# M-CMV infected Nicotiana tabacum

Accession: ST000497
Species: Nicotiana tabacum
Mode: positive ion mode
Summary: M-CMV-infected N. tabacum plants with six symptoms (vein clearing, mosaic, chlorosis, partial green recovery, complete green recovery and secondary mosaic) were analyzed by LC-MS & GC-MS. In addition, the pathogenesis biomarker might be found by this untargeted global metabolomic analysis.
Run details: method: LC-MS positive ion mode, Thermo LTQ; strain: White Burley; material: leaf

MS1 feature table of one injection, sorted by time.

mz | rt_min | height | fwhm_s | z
755.1 | 0.63 | 1.8e4 | 5 | -
956.8 | 0.63 | 1.6e4 | 2 | 1
954.6 | 0.63 | 1.6e4 | 2 | -
586.0 | 0.63 | 1.5e4 | 4 | -
429.0 | 0.63 | 1.4e4 | 5 | -
764.7 | 0.63 | 1.4e4 | 4 | -
189.3 | 0.64 | 6.0e4 | 3 | -
177.2 | 0.64 | 5.8e4 | 1 | -
702.7 | 0.64 | 5.0e4 | 3 | -
381.1 | 0.64 | 4.1e4 | 2 | -
786.5 | 0.64 | 3.8e4 | 2 | 1
788.7 | 0.64 | 3.8e4 | 2 | -
219.1 | 0.64 | 3.6e4 | 2 | -
668.4 | 0.64 | 3.0e4 | 2 | -
784.6 | 0.64 | 2.6e4 | 1 | -
669.6 | 0.64 | 2.5e4 | 3 | -
616.9 | 0.64 | 2.3e4 | 2 | -
858.5 | 0.64 | 2.3e4 | 1 | 1
612.0 | 0.64 | 2.2e4 | 1 | -
700.4 | 0.64 | 2.2e4 | 3 | -
877.3 | 0.64 | 2.2e4 | 2 | -
706.8 | 0.64 | 2.2e4 | 3 | -
874.7 | 0.64 | 2.1e4 | 2 | -
997.8 | 0.64 | 2.0e4 | 4 | 1
721.0 | 0.64 | 2.0e4 | 2 | -
596.8 | 0.64 | 2.0e4 | 2 | -
987.7 | 0.64 | 1.9e4 | 2 | -
706.0 | 0.64 | 1.8e4 | 6 | -
828.5 | 0.64 | 1.7e4 | 3 | -
604.0 | 0.64 | 1.7e4 | 2 | -
792.9 | 0.64 | 1.7e4 | 3 | -
898.8 | 0.64 | 1.7e4 | 2 | -
910.7 | 0.64 | 1.6e4 | 2 | -
821.4 | 0.64 | 1.6e4 | 3 | -
673.1 | 0.64 | 1.6e4 | 5 | -
829.6 | 0.64 | 1.5e4 | 2 | -
950.8 | 0.64 | 1.5e4 | 3 | 1
916.7 | 0.64 | 1.5e4 | 6 | -
990.3 | 0.64 | 1.5e4 | 2 | 1
586.3 | 0.64 | 1.5e4 | 2 | -
912.7 | 0.64 | 1.4e4 | 3 | -
619.8 | 0.64 | 1.4e4 | 2 | -
751.4 | 0.64 | 1.3e4 | 3 | -
920.6 | 0.64 | 1.2e4 | 3 | -
783.7 | 0.64 | 1.2e4 | 4 | -
940.7 | 0.64 | 1.2e4 | 7 | -
653.6 | 0.64 | 1.2e4 | 2 | -
930.3 | 0.64 | 1.2e4 | 2 | -
804.8 | 0.64 | 1.1e4 | 3 | -
621.9 | 0.64 | 1.1e4 | 2 | -
958.9 | 0.64 | 1.1e4 | 2 | -
745.1 | 0.64 | 1.0e4 | 2 | -
222.1 | 0.65 | 4.4e4 | 1 | -
921.6 | 0.65 | 3.6e4 | 3 | 1
342.3 | 0.65 | 3.1e4 | 1 | -
639.2 | 0.65 | 2.9e4 | 3 | -
400.3 | 0.65 | 2.8e4 | 2 | -
316.2 | 0.65 | 2.8e4 | 3 | -
637.0 | 0.65 | 2.6e4 | 1 | -
144.1 | 0.65 | 2.5e4 | 2 | -
977.7 | 0.65 | 2.5e4 | 3 | 1
873.7 | 0.65 | 2.4e4 | 2 | -
943.3 | 0.65 | 2.2e4 | 3 | -
695.6 | 0.65 | 2.2e4 | 3 | -
875.9 | 0.65 | 2.2e4 | 2 | -
782.3 | 0.65 | 2.2e4 | 2 | 1
155.1 | 0.65 | 2.1e4 | 3 | -
926.5 | 0.65 | 2.1e4 | 3 | -
976.7 | 0.65 | 1.9e4 | 5 | -
807.8 | 0.65 | 1.8e4 | 2 | 1
938.9 | 0.65 | 1.6e4 | 2 | -
984.3 | 0.65 | 1.6e4 | 2 | -
687.5 | 0.65 | 1.5e4 | 2 | -
681.7 | 0.65 | 1.5e4 | 2 | -
986.0 | 0.65 | 1.5e4 | 3 | -
722.8 | 0.65 | 1.4e4 | 2 | -
733.2 | 0.65 | 1.4e4 | 1 | -
749.3 | 0.65 | 1.4e4 | 2 | -
699.2 | 0.65 | 1.4e4 | 2 | -
726.0 | 0.65 | 1.4e4 | 4 | -
946.9 | 0.65 | 1.4e4 | 3 | -
585.5 | 0.65 | 1.3e4 | 3 | -
931.2 | 0.65 | 1.3e4 | 2 | 1
287.2 | 0.65 | 1.3e4 | 3 | -
895.3 | 0.65 | 1.3e4 | 1 | -
557.7 | 0.65 | 1.3e4 | 2 | -
938.0 | 0.65 | 1.3e4 | 2 | -
995.8 | 0.65 | 1.2e4 | 3 | 1
812.7 | 0.65 | 1.1e4 | 3 | -
848.0 | 0.65 | 1.1e4 | 2 | -
579.4 | 0.65 | 1.0e4 | 3 | -
245.3 | 0.65 | 2.7e4 | 1 | -
826.3 | 0.65 | 1.2e4 | 3 | -
477.1 | 0.66 | 2.6e4 | 2 | -
907.5 | 0.66 | 2.2e4 | 3 | -
638.1 | 0.66 | 1.7e4 | 2 | -
970.7 | 0.66 | 1.1e4 | 4 | -
730.0 | 0.66 | 1.0e4 | 4 | -
101.0 | 0.67 | 3.2e4 | 27 | -
489.0 | 0.67 | 1.1e4 | 3 | -
249.2 | 0.68 | 3.1e4 | 4 | -
89.0 | 0.68 | 2.7e4 | 22 | -
306.2 | 0.68 | 2.5e4 | 2 | -
333.9 | 0.68 | 1.4e4 | 3 | -
323.0 | 0.68 | 1.2e4 | 2 | -
201.3 | 0.68 | 5.8e4 | 3 | -
250.0 | 0.68 | 4.6e4 | 2 | -
356.2 | 0.68 | 2.8e4 | 2 | -
291.0 | 0.68 | 2.6e4 | 2 | -
332.2 | 0.68 | 2.4e4 | 2 | -
251.1 | 0.68 | 2.1e4 | 2 | -
296.0 | 0.68 | 1.2e4 | 2 | -
132.1 | 0.69 | 5.6e4 | 2 | -
350.2 | 0.69 | 1.3e4 | 2 | -
300.2 | 0.69 | 1.3e4 | 3 | -
283.6 | 0.69 | 1.1e4 | 2 | -
490.1 | 0.69 | 1.1e4 | 2 | -
114.1 | 0.70 | 4.6e4 | 2 | -
360.2 | 0.70 | 2.5e4 | 6 | 1
248.1 | 0.70 | 1.8e4 | 2 | -
97.0 | 0.70 | 1.6e4 | 4 | -
252.2 | 0.70 | 1.5e4 | 2 | -
221.1 | 0.70 | 1.5e4 | 4 | -
140.1 | 0.70 | 1.5e4 | 6 | -
275.3 | 0.70 | 1.4e4 | 1 | -
335.2 | 0.70 | 1.3e4 | 4 | 1
213.0 | 0.70 | 1.3e4 | 4 | -
166.1 | 0.71 | 5.0e4 | 2 | -
181.1 | 0.71 | 4.5e4 | 8 | -
195.0 | 0.71 | 3.8e4 | 3 | -
325.1 | 0.71 | 3.4e4 | 2 | 1
85.0 | 0.71 | 3.4e4 | 3 | -
127.1 | 0.71 | 3.0e4 | 4 | -
158.4 | 0.71 | 1.7e4 | 2 | -
220.1 | 0.71 | 1.6e4 | 2 | -
262.2 | 0.71 | 1.3e4 | 3 | -
346.1 | 0.71 | 1.2e4 | 2 | 1
261.1 | 0.71 | 1.2e4 | 6 | -
285.2 | 0.71 | 1.1e4 | 4 | -
167.1 | 0.71 | 4.3e4 | 8 | -
179.2 | 0.72 | 5.9e4 | 2 | -
246.3 | 0.72 | 5.2e4 | 2 | -
100.0 | 0.72 | 4.9e4 | 2 | -
247.2 | 0.72 | 2.3e4 | 4 | -
269.1 | 0.72 | 1.4e4 | 2 | -
396.0 | 0.72 | 1.1e4 | 2 | -
129.1 | 0.72 | 6.0e4 | 3 | -
146.2 | 0.72 | 2.4e4 | 2 | -
91.0 | 0.72 | 2.2e4 | 28 | -
295.3 | 0.73 | 3.2e4 | 2 | 1
143.1 | 0.73 | 1.7e4 | 24 | -
125.0 | 0.73 | 1.6e4 | 6 | -
110.1 | 0.73 | 1.5e4 | 3 | -
395.3 | 0.73 | 1.1e4 | 4 | -
373.3 | 0.74 | 4.2e4 | 4 | -
111.0 | 0.74 | 2.1e4 | 5 | -
417.0 | 0.75 | 3.9e4 | 2 | 1
222.2 | 0.75 | 2.8e4 | 2 | -
337.1 | 0.75 | 1.8e4 | 2 | -
532.2 | 0.75 | 1.7e4 | 2 | 1
201.1 | 0.75 | 1.5e4 | 4 | -
370.3 | 0.76 | 3.1e4 | 2 | -
394.0 | 0.76 | 1.8e4 | 3 | -
255.2 | 0.76 | 1.4e4 | 4 | -
492.2 | 0.76 | 1.2e4 | 2 | 1
390.4 | 0.76 | 1.0e4 | 2 | -
369.5 | 0.78 | 2.4e4 | 2 | -
244.3 | 0.78 | 2.4e4 | 2 | 1
265.3 | 0.79 | 1.3e4 | 3 | -
225.1 | 0.80 | 2.8e4 | 2 | -
224.2 | 0.80 | 1.4e4 | 12 | -
184.1 | 0.80 | 3.4e4 | 3 | -
302.2 | 0.80 | 1.3e4 | 4 | -
242.1 | 0.81 | 3.9e4 | 6 | -
136.0 | 0.81 | 2.6e4 | 3 | -
240.2 | 0.81 | 1.3e4 | 7 | -
215.2 | 0.81 | 1.1e4 | 5 | -
269.2 | 0.82 | 2.7e4 | 2 | -
517.0 | 0.82 | 2.4e4 | 2 | 1
738.0 | 0.82 | 1.7e4 | 2 | 1
365.3 | 0.82 | 1.5e4 | 3 | 1
91.9 | 0.82 | 1.5e4 | 2 | -
396.1 | 0.82 | 1.4e4 | 2 | -
703.0 | 0.82 | 1.2e4 | 1 | 1
278.4 | 0.83 | 5.9e4 | 4 | -
123.1 | 0.83 | 2.6e4 | 5 | -
676.8 | 0.83 | 2.4e4 | 1 | 1
522.1 | 0.83 | 1.2e4 | 2 | 1
669.1 | 0.83 | 1.0e4 | 2 | -
246.3 | 0.84 | 5.3e4 | 3 | -
218.2 | 0.84 | 1.1e4 | 2 | -
263.2 | 0.84 | 1.1e4 | 2 | -
264.3 | 0.85 | 5.6e4 | 2 | -
248.0 | 0.85 | 3.8e4 | 4 | -
265.2 | 0.85 | 2.6e4 | 2 | -
283.1 | 0.85 | 2.0e4 | 2 | -
306.1 | 0.85 | 1.7e4 | 2 | -
239.1 | 0.85 | 1.5e4 | 2 | -
272.2 | 0.86 | 5.7e4 | 2 | -
182.0 | 0.86 | 4.7e4 | 3 | -
380.0 | 0.86 | 2.6e4 | 2 | 1
273.1 | 0.86 | 1.9e4 | 2 | -
183.1 | 0.86 | 1.3e4 | 18 | -
247.3 | 0.86 | 3.1e4 | 2 | -
266.1 | 0.86 | 1.4e4 | 5 | -
282.1 | 0.86 | 1.0e4 | 4 | -
173.1 | 0.87 | 2.2e4 | 3 | -
190.1 | 0.87 | 1.9e4 | 4 | -
293.2 | 0.87 | 1.7e4 | 2 | -
267.1 | 0.88 | 4.1e4 | 2 | -
206.2 | 0.88 | 3.8e4 | 3 | -
249.1 | 0.88 | 2.9e4 | 2 | 1
236.1 | 0.88 | 1.5e4 | 2 | -
203.1 | 0.88 | 3.2e4 | 2 | -
157.1 | 0.88 | 2.3e4 | 6 | -
436.9 | 0.88 | 2.1e4 | 2 | 1
325.1 | 0.88 | 1.2e4 | 4 | -
340.2 | 0.89 | 3.7e4 | 3 | -
320.1 | 0.89 | 1.1e4 | 3 | -
369.0 | 0.90 | 5.8e4 | 2 | 1
413.9 | 0.90 | 3.3e4 | 2 | 1
209.1 | 0.90 | 2.1e4 | 3 | -
192.1 | 0.90 | 1.5e4 | 7 | -
610.2 | 0.90 | 1.3e4 | 2 | 1
251.3 | 0.90 | 1.2e4 | 7 | -
471.4 | 0.90 | 1.1e4 | 2 | 1
132.2 | 0.91 | 3.7e4 | 2 | -
220.1 | 0.91 | 1.8e4 | 3 | -
200.1 | 0.92 | 2.8e4 | 2 | -
256.1 | 0.93 | 3.3e4 | 2 | -
88.0 | 0.93 | 3.1e4 | 2 | -
303.3 | 0.93 | 2.7e4 | 2 | -
217.2 | 0.93 | 1.7e4 | 3 | -
263.2 | 0.93 | 1.6e4 | 4 | -
303.1 | 0.93 | 4.2e4 | 3 | -
284.1 | 0.93 | 1.1e4 | 2 | -
395.2 | 0.95 | 3.0e4 | 2 | -
269.1 | 0.95 | 1.6e4 | 2 | -
396.0 | 0.95 | 4.7e4 | 2 | 1
234.2 | 0.95 | 2.7e4 | 2 | -
191.0 | 0.95 | 2.1e4 | 2 | -
477.5 | 0.95 | 1.1e4 | 2 | -
507.9 | 0.95 | 1.1e4 | 2 | 1
178.0 | 0.95 | 1.1e4 | 5 | -
258.2 | 0.96 | 2.1e4 | 2 | -
332.3 | 0.96 | 1.1e4 | 3 | -
220.1 | 0.97 | 5.2e4 | 2 | 1
300.2 | 0.97 | 1.6e4 | 3 | -
446.2 | 0.97 | 1.1e4 | 2 | -
186.1 | 1.00 | 4.3e4 | 3 | -
86.1 | 1.00 | 3.6e4 | 2 | -
117.1 | 1.00 | 1.9e4 | 10 | -
217.2 | 1.00 | 1.8e4 | 4 | -
219.2 | 1.00 | 5.7e4 | 3 | -
280.1 | 1.00 | 4.0e4 | 13 | -
346.1 | 1.00 | 2.0e4 | 2 | 1
192.2 | 1.03 | 4.6e4 | 2 | -
194.2 | 1.03 | 2.4e4 | 2 | -
128.0 | 1.05 | 1.6e4 | 2 | -
196.0 | 1.05 | 1.2e4 | 12 | -
411.4 | 1.05 | 5.1e4 | 2 | 1
391.2 | 1.05 | 1.8e4 | 13 | -
238.2 | 1.06 | 2.5e4 | 4 | -
426.4 | 1.06 | 1.0e4 | 2 | -
427.1 | 1.07 | 5.1e4 | 2 | 1
296.9 | 1.07 | 3.3e4 | 2 | -
222.0 | 1.07 | 1.6e4 | 2 | -
245.2 | 1.07 | 1.6e4 | 2 | -
232.1 | 1.07 | 1.0e4 | 2 | -
318.0 | 1.07 | 1.0e4 | 2 | -
338.2 | 1.08 | 3.7e4 | 2 | -
447.7 | 1.08 | 1.5e4 | 2 | -
258.2 | 1.08 | 1.5e4 | 2 | -
243.2 | 1.08 | 1.2e4 | 3 | -
247.2 | 1.08 | 1.0e4 | 2 | -
319.3 | 1.09 | 1.1e4 | 2 | -
519.1 | 1.09 | 1.0e4 | 3 | 1
142.2 | 1.10 | 3.5e4 | 2 | -
228.2 | 1.10 | 1.1e4 | 2 | -
304.1 | 1.11 | 4.5e4 | 3 | -
169.1 | 1.11 | 3.5e4 | 3 | -
226.1 | 1.11 | 2.4e4 | 2 | -
402.8 | 1.11 | 2.4e4 | 2 | 1
513.1 | 1.11 | 2.0e4 | 2 | 1
235.3 | 1.11 | 1.9e4 | 3 | -
663.8 | 1.11 | 1.6e4 | 1 | 1
303.3 | 1.11 | 1.2e4 | 3 | -
451.1 | 1.11 | 1.2e4 | 2 | -
661.8 | 1.11 | 5.9e4 | 2 | -
510.1 | 1.11 | 5.6e4 | 2 | 1
107.1 | 1.11 | 3.2e4 | 2 | -
358.2 | 1.11 | 1.3e4 | 3 | -
237.1 | 1.11 | 1.3e4 | 4 | -
263.2 | 1.12 | 4.4e4 | 2 | 1
430.8 | 1.12 | 4.1e4 | 2 | -
175.1 | 1.12 | 2.7e4 | 3 | -
225.4 | 1.12 | 1.8e4 | 3 | -
301.8 | 1.12 | 1.8e4 | 2 | -
449.1 | 1.12 | 1.3e4 | 2 | -
359.2 | 1.12 | 1.3e4 | 3 | -
114.0 | 1.13 | 4.9e4 | 2 | -
162.1 | 1.13 | 1.8e4 | 2 | -
197.2 | 1.13 | 1.7e4 | 4 | -
115.1 | 1.13 | 1.7e4 | 3 | -
272.2 | 1.13 | 1.3e4 | 3 | -
215.2 | 1.14 | 4.2e4 | 2 | 1
101.2 | 1.14 | 2.3e4 | 3 | -
177.1 | 1.14 | 1.3e4 | 2 | -
229.3 | 1.14 | 3.3e4 | 2 | -
357.1 | 1.14 | 2.3e4 | 2 | -
356.1 | 1.15 | 3.9e4 | 2 | -
120.2 | 1.15 | 1.5e4 | 2 | -
344.3 | 1.15 | 1.4e4 | 2 | -
286.1 | 1.15 | 1.1e4 | 3 | -
106.1 | 1.16 | 5.6e4 | 2 | -
132.1 | 1.16 | 1.9e4 | 6 | -
235.9 | 1.16 | 1.5e4 | 5 | -
195.2 | 1.16 | 5.5e4 | 2 | -
423.2 | 1.16 | 4.7e4 | 2 | -
591.1 | 1.16 | 2.1e4 | 3 | -
442.2 | 1.16 | 1.6e4 | 2 | -
588.9 | 1.17 | 5.7e4 | 2 | 1
245.7 | 1.17 | 1.6e4 | 2 | -
428.1 | 1.17 | 1.3e4 | 4 | -
211.2 | 1.17 | 1.0e4 | 7 | -
123.1 | 1.18 | 2.6e4 | 3 | -
144.2 | 1.18 | 2.2e4 | 3 | -
194.1 | 1.18 | 1.2e4 | 4 | -
440.8 | 1.19 | 3.6e4 | 5 | -
360.3 | 1.19 | 2.8e4 | 5 | -
80.3 | 1.20 | 1.7e4 | 5 | -
441.1 | 1.21 | 3.0e4 | 7 | 1
94.0 | 1.23 | 2.1e4 | 4 | -
110.3 | 1.23 | 2.0e4 | 4 | -
149.1 | 1.23 | 4.3e4 | 21 | -
282.3 | 1.23 | 1.5e4 | 2 | -
110.9 | 1.24 | 2.4e4 | 4 | -
144.1 | 1.25 | 2.4e4 | 2 | -
190.2 | 1.25 | 1.7e4 | 4 | -
224.1 | 1.25 | 1.7e4 | 7 | -
170.1 | 1.26 | 3.9e4 | 3 | -
513.5 | 1.26 | 1.7e4 | 2 | -
402.4 | 1.26 | 1.5e4 | 2 | 1
176.1 | 1.26 | 1.1e4 | 4 | -
172.1 | 1.27 | 4.2e4 | 3 | -
352.2 | 1.27 | 2.2e4 | 2 | 1
160.2 | 1.27 | 5.2e4 | 7 | -
439.2 | 1.27 | 2.4e4 | 2 | -
522.2 | 1.27 | 2.0e4 | 3 | 1
173.1 | 1.27 | 1.1e4 | 7 | -
438.1 | 1.27 | 1.1e4 | 2 | -
324.2 | 1.28 | 4.1e4 | 2 | -
316.2 | 1.28 | 2.1e4 | 3 | -
237.0 | 1.28 | 1.9e4 | 5 | -
440.4 | 1.28 | 1.9e4 | 2 | -
247.1 | 1.28 | 1.3e4 | 3 | -
201.1 | 1.28 | 1.3e4 | 6 | -
335.9 | 1.28 | 1.2e4 | 3 | 1
341.2 | 1.29 | 3.5e4 | 2 | 1
227.1 | 1.29 | 2.8e4 | 3 | -
346.3 | 1.29 | 1.1e4 | 2 | -
344.2 | 1.29 | 1.1e4 | 2 | -
216.3 | 1.30 | 1.2e4 | 3 | -
339.1 | 1.31 | 2.2e4 | 3 | -
245.2 | 1.31 | 2.0e4 | 2 | -
338.5 | 1.31 | 1.9e4 | 3 | -
244.2 | 1.31 | 1.1e4 | 3 | -
439.0 | 1.31 | 5.1e4 | 2 | 1
107.1 | 1.31 | 3.5e4 | 2 | -
320.8 | 1.31 | 3.2e4 | 2 | 1
234.0 | 1.31 | 2.7e4 | 2 | -
271.2 | 1.31 | 1.1e4 | 3 | -
235.1 | 1.31 | 1.1e4 | 5 | -
206.2 | 1.32 | 4.7e4 | 2 | 1
221.3 | 1.33 | 3.1e4 | 3 | -
288.1 | 1.33 | 2.5e4 | 2 | -
175.1 | 1.33 | 1.4e4 | 3 | -
307.1 | 1.33 | 1.1e4 | 3 | -
293.0 | 1.33 | 1.1e4 | 2 | -
299.3 | 1.33 | 1.0e4 | 3 | -
152.1 | 1.33 | 3.8e4 | 2 | -
389.9 | 1.33 | 2.3e4 | 2 | -
209.4 | 1.33 | 2.3e4 | 9 | -
95.8 | 1.33 | 2.2e4 | 4 | -
214.3 | 1.33 | 2.0e4 | 2 | -
289.2 | 1.33 | 1.9e4 | 3 | -
440.8 | 1.33 | 1.7e4 | 3 | 1
177.1 | 1.33 | 1.5e4 | 2 | -
287.0 | 1.33 | 1.4e4 | 5 | -
281.2 | 1.33 | 1.4e4 | 2 | -
413.3 | 1.33 | 1.3e4 | 2 | 1
274.1 | 1.34 | 5.0e4 | 2 | -
241.2 | 1.34 | 2.5e4 | 9 | -
391.2 | 1.34 | 1.9e4 | 16 | -
346.3 | 1.34 | 1.7e4 | 2 | -
249.2 | 1.35 | 6.0e4 | 2 | 1
461.3 | 1.35 | 2.9e4 | 3 | 1
194.1 | 1.35 | 1.5e4 | 5 | -
229.2 | 1.35 | 1.1e4 | 3 | -
316.1 | 1.35 | 1.1e4 | 2 | -
